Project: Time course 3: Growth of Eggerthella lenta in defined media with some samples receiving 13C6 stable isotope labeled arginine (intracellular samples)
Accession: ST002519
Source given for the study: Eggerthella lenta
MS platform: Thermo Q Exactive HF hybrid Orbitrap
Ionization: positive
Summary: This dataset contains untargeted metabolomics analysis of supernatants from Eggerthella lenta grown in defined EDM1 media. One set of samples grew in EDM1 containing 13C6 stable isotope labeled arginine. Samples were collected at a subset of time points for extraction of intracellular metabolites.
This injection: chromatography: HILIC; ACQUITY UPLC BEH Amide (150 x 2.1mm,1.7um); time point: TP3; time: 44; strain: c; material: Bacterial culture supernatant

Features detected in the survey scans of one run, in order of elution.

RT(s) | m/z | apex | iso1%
316 | 438.3794 | 3.7e4 | -
316 | 164.1072 | 3.7e4 | -
317 | 214.0335 | 3.2e5 | -
317 | 74.0980 | 3.1e5 | -
317 | 214.1373 | 5.4e4 | -
317 | 215.1515 | 4.9e4 | -
317 | 178.0354 | 3.9e4 | -
317 | 100.5102 | 3.9e4 | -
319 | 74.1087 | 4.8e4 | -
319 | 197.1680 | 5.6e4 | -
320 | 233.1219 | 4.8e4 | -
321 | 77.0389 | 6.0e5 | -
321 | 214.1544 | 6.0e4 | -
321 | 215.0354 | 3.7e4 | -
322 | 154.9670 | 4.2e4 | -
322 | 584.8583 | 5.8e4 | -
322 | 462.1470 | 3.7e4 | -
323 | 302.1965 | 1.9e5 | -
323 | 234.1152 | 5.8e4 | -
323 | 237.2325 | 4.2e4 | -
323 | 197.0017 | 3.8e4 | -
323 | 542.3368 | 3.6e4 | -
323 | 258.1703 | 3.4e5 | -
323 | 143.9592 | 3.0e5 | -
323 | 214.0298 | 2.7e5 | -
323 | 214.0637 | 1.2e5 | -
323 | 193.9298 | 4.1e4 | -
323 | 154.1228 | 3.9e4 | -
324 | 198.1768 | 2.5e5 | -
324 | 83.0604 | 1.6e5 | -
324 | 214.0360 | 1.6e5 | -
324 | 214.1272 | 7.3e4 | -
324 | 240.2068 | 5.9e4 | -
324 | 738.4475 | 4.1e4 | -
325 | 214.0464 | 5.3e4 | -
325 | 127.0728 | 4.3e5 | -
325 | 196.1800 | 1.7e5 | -
325 | 215.1053 | 1.0e5 | -
325 | 196.1835 | 8.5e4 | -
325 | 209.0922 | 5.8e4 | -
325 | 214.2053 | 5.0e4 | -
325 | 101.0710 | 4.6e4 | -
325 | 173.1284 | 3.9e4 | -
326 | 214.1499 | 2.3e5 | -
326 | 99.0137 | 8.6e4 | -
326 | 197.1673 | 8.5e4 | -
326 | 198.1956 | 7.6e4 | -
326 | 196.1876 | 6.4e4 | -
326 | 293.6924 | 5.0e4 | -
326 | 78.0422 | 4.5e4 | -
326 | 246.2427 | 3.9e4 | -
326 | 141.9288 | 3.5e4 | -
326 | 215.1036 | 1.1e5 | -
327 | 392.2466 | 7.1e4 | -
327 | 214.0532 | 6.9e4 | -
328 | 214.0637 | 1.2e5 | -
328 | 141.9528 | 1.1e5 | -
328 | 419.3158 | 8.6e4 | -
328 | 198.1768 | 2.5e5 | -
328 | 60.0576 | 1.1e5 | -
328 | 213.2075 | 7.9e4 | -
328 | 233.1217 | 4.9e4 | -
328 | 100.0775 | 3.8e4 | -
328 | 214.2109 | 3.8e4 | -
329 | 76.0758 | 3.0e5 | -
329 | 214.0603 | 1.1e5 | -
329 | 99.0138 | 8.4e4 | -
329 | 196.1443 | 4.4e4 | -
329 | 210.1849 | 3.6e4 | -
329 | 195.3996 | 3.5e4 | -
329 | 92.0370 | 3.7e5 | -
329 | 60.0640 | 3.6e5 | -
329 | 196.1792 | 1.9e5 | -
329 | 214.1227 | 7.6e4 | -
329 | 99.0554 | 4.7e4 | -
330 | 90.0551 | 3.5e5 | -
330 | 158.1653 | 1.3e5 | -
330 | 198.1600 | 8.3e4 | -
330 | 228.1051 | 8.0e4 | -
330 | 200.0743 | 6.0e4 | -
330 | 228.2321 | 5.9e4 | -
330 | 184.1446 | 4.3e4 | -
330 | 70.9419 | 3.9e4 | -
331 | 110.0201 | 5.3e5 | -
331 | 214.0705 | 3.3e5 | -
331 | 121.0649 | 2.6e5 | -
331 | 142.0039 | 1.6e5 | -
331 | 182.1654 | 1.1e5 | -
331 | 214.1328 | 4.8e4 | -
331 | 214.0319 | 3.0e5 | 11
331 | 371.3160 | 5.4e4 | -
332 | 196.1560 | 1.0e5 | -
332 | 148.0427 | 8.4e4 | -
332 | 130.0500 | 8.2e4 | -
332 | 196.1869 | 5.6e4 | -
332 | 141.9692 | 4.1e4 | -
332 | 137.1075 | 3.7e4 | -
332 | 293.1908 | 1.4e5 | -
332 | 306.1911 | 1.0e5 | -
332 | 107.0703 | 1.0e5 | -
332 | 141.9534 | 9.5e4 | -
332 | 218.1536 | 6.1e4 | -
332 | 194.1180 | 4.7e4 | -
332 | 585.3753 | 4.7e4 | -
332 | 180.1500 | 3.8e4 | -
333 | 198.1769 | 2.7e5 | -
333 | 196.1595 | 2.2e5 | -
333 | 74.0940 | 1.5e5 | -
333 | 60.0576 | 1.3e5 | -
333 | 182.9758 | 1.0e5 | -
333 | 141.9524 | 1.0e5 | -
333 | 159.1493 | 5.9e4 | -
333 | 213.2071 | 5.8e4 | -
333 | 78.0422 | 4.4e4 | -
333 | 214.2106 | 4.2e4 | -
333 | 106.0500 | 4.0e4 | -
333 | 182.1538 | 3.8e4 | -
334 | 214.0671 | 1.9e5 | -
334 | 214.0568 | 1.2e5 | -
334 | 145.0973 | 1.0e5 | -
334 | 214.0391 | 6.2e4 | -
334 | 214.2029 | 5.6e4 | -
334 | 196.1193 | 6.7e4 | -
335 | 90.0914 | 4.6e5 | -
335 | 434.7806 | 1.1e5 | 45
335 | 214.0499 | 4.9e4 | -
336 | 146.1178 | 2.1e5 | -
336 | 210.1248 | 9.2e4 | -
336 | 97.0397 | 4.2e4 | -
336 | 214.0092 | 3.6e4 | -
337 | 74.0714 | 1.9e5 | -
337 | 140.9961 | 1.6e5 | -
337 | 135.1018 | 4.2e4 | -
337 | 143.0897 | 3.9e4 | -
337 | 112.0870 | 6.1e5 | -
337 | 171.1128 | 4.8e4 | -
338 | 77.0390 | 6.2e5 | -
338 | 215.1027 | 1.0e5 | -
338 | 214.9773 | 9.3e4 | -
338 | 213.2077 | 9.1e4 | -
338 | 182.9948 | 8.0e4 | -
338 | 584.8585 | 5.5e4 | -
338 | 241.2281 | 4.4e4 | -
339 | 214.0704 | 3.2e5 | -
339 | 158.0242 | 1.3e5 | -
339 | 99.0137 | 7.6e4 | -
339 | 200.1642 | 4.5e4 | -
339 | 223.0544 | 3.7e4 | -
340 | 199.1808 | 5.3e5 | 13
340 | 60.0639 | 3.7e5 | -
340 | 131.0948 | 2.9e5 | -
340 | 100.9321 | 1.3e5 | -
340 | 213.9745 | 5.5e4 | -
340 | 113.0840 | 4.1e4 | -
340 | 214.3113 | 3.9e4 | -
340 | 227.2196 | 3.7e4 | -
340 | 196.1598 | 2.3e5 | -
340 | 214.1157 | 1.4e5 | -
340 | 150.0585 | 1.1e5 | -
340 | 148.1082 | 5.9e4 | -
340 | 214.1326 | 5.1e4 | -
341 | 92.0370 | 3.7e5 | -
341 | 214.1089 | 3.0e5 | -
341 | 100.1121 | 2.1e5 | -
341 | 214.0667 | 1.8e5 | -
341 | 196.1882 | 5.4e4 | -
341 | 77.0389 | 6.1e5 | -
341 | 104.1071 | 2.2e5 | -
341 | 195.9936 | 5.0e4 | -
341 | 133.9270 | 4.5e4 | -
341 | 237.2319 | 4.3e4 | -
341 | 230.2475 | 3.7e4 | -
342 | 214.0353 | 2.4e5 | -
342 | 198.1739 | 4.9e4 | -
342 | 200.0744 | 4.8e4 | -
343 | 196.1797 | 2.0e5 | -
343 | 279.1820 | 1.7e5 | -
343 | 198.1960 | 8.2e4 | -
343 | 240.2068 | 5.4e4 | -
343 | 214.1464 | 3.1e5 | -
343 | 133.1054 | 1.8e5 | -
343 | 141.9652 | 7.9e4 | -
343 | 99.0136 | 6.0e4 | -
344 | 197.1675 | 9.9e4 | -
344 | 217.1293 | 1.8e5 | -
344 | 142.0039 | 1.7e5 | -
344 | 145.1085 | 9.2e4 | -
344 | 178.0354 | 5.1e4 | -
344 | 117.1104 | 4.2e4 | -
344 | 145.1053 | 3.6e4 | -
345 | 241.2039 | 4.5e5 | 32
345 | 267.1741 | 9.3e4 | -
345 | 266.1533 | 5.7e4 | -
345 | 196.1172 | 5.5e4 | -
346 | 77.0374 | 9.2e4 | -
347 | 60.0576 | 1.2e5 | -
347 | 219.0480 | 5.3e4 | -
347 | 214.2103 | 4.8e4 | -
348 | 74.0602 | 2.6e5 | -
348 | 74.0845 | 8.2e4 | -
